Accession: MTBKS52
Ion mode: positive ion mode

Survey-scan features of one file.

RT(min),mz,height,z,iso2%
15.53,663.594,2.5e1,-,-
15.53,138.981,2.0e1,-,-
15.53,653.612,1.4e1,-,-
15.53,124.966,1.0e1,-,-
15.54,622.568,4.3e1,-,-
15.54,637.600,3.2e1,-,-
15.54,528.510,2.5e1,-,-
15.54,687.591,1.3e1,-,-
15.55,607.550,3.1e1,-,-
15.55,600.502,3.1e1,-,-
15.55,690.630,3.0e1,-,-
15.55,511.460,1.8e1,-,-
15.55,338.323,1.7e1,-,-
15.56,692.642,3.0e1,-,-
15.56,142.993,2.8e1,-,-
15.56,728.648,1.4e1,-,-
15.57,550.490,5.1e1,-,-
15.57,582.544,4.5e1,-,-
15.57,165.990,3.8e1,-,-
15.57,662.610,3.6e1,-,-
15.57,586.495,2.7e1,-,-
15.57,716.641,1.8e1,-,-
15.57,615.515,1.3e1,-,-
15.57,436.338,1.3e1,-,-
15.58,634.583,4.7e1,1,-
15.58,555.523,2.6e1,-,-
15.58,427.270,2.6e1,-,-
15.58,577.503,2.2e1,-,-
15.58,884.404,2.1e1,-,-
15.58,509.453,2.0e1,-,-
15.58,544.451,1.6e1,-,-
15.58,691.646,1.3e1,-,-
15.58,170.092,9.1e0,-,-
15.58,576.512,5.4e1,-,-
15.58,606.556,5.2e1,-,-
15.58,608.562,4.8e1,1,-
15.58,548.478,4.6e1,1,-
15.58,215.117,1.3e1,-,-
15.59,529.215,4.4e1,-,-
15.59,684.584,2.1e1,-,-
15.59,653.620,1.7e1,-,-
15.59,657.572,1.6e1,-,-
15.60,590.518,5.4e1,1,-
15.60,623.571,3.2e1,-,-
15.60,670.568,2.2e1,-,-
15.60,494.438,2.2e1,-,-
15.60,146.985,2.1e1,-,-
15.60,521.441,1.1e1,-,-
15.61,602.517,4.5e1,-,-
15.61,101.016,2.4e1,-,-
15.61,223.982,2.2e1,-,-
15.61,702.642,2.2e1,-,-
15.61,645.552,1.9e1,-,-
15.61,468.414,1.3e1,-,-
15.61,110.021,1.0e1,-,-
15.62,622.580,4.8e1,-,-
15.62,632.567,4.3e1,-,-
15.62,607.556,2.7e1,-,-
15.62,640.610,2.3e1,-,-
15.62,728.642,1.9e1,-,-
15.62,506.428,1.9e1,-,-
15.62,533.441,1.7e1,-,-
15.63,186.982,4.8e1,-,-
15.63,453.751,3.1e1,-,-
15.63,615.522,2.4e1,-,-
15.63,569.537,2.2e1,-,-
15.63,103.964,1.9e1,-,-
15.63,629.533,1.8e1,-,-
15.63,895.334,1.4e1,-,-
15.64,554.522,5.6e1,-,-
15.64,650.607,4.6e1,-,-
15.64,589.495,2.5e1,-,-
15.64,525.481,2.2e1,-,-
15.64,443.295,1.4e1,-,-
15.64,703.606,1.2e1,-,-
15.64,719.660,1.0e1,-,-
15.64,861.396,5.3e1,1,-
15.64,560.474,3.6e1,-,-
15.64,593.529,2.9e1,-,-
15.64,553.506,2.6e1,-,-
15.64,339.333,1.7e1,-,-
15.65,648.586,4.8e1,-,-
15.65,539.494,3.2e1,-,-
15.65,563.497,2.8e1,-,-
15.65,138.986,1.7e1,-,-
15.65,101.969,1.0e1,-,-
15.66,565.515,4.2e1,-,-
15.66,799.463,2.9e1,-,-
15.66,534.467,2.9e1,-,-
15.66,715.129,1.8e1,-,-
15.66,124.966,8.4e0,-,-
15.67,618.549,4.9e1,-,-
15.67,624.586,4.6e1,-,-
15.67,646.564,4.3e1,-,-
15.67,182.959,3.8e1,-,-
15.67,572.476,2.7e1,-,-
15.67,138.974,1.6e1,-,-
15.68,596.559,5.1e1,-,-
15.68,604.532,5.1e1,-,-
15.68,610.575,4.3e1,1,-
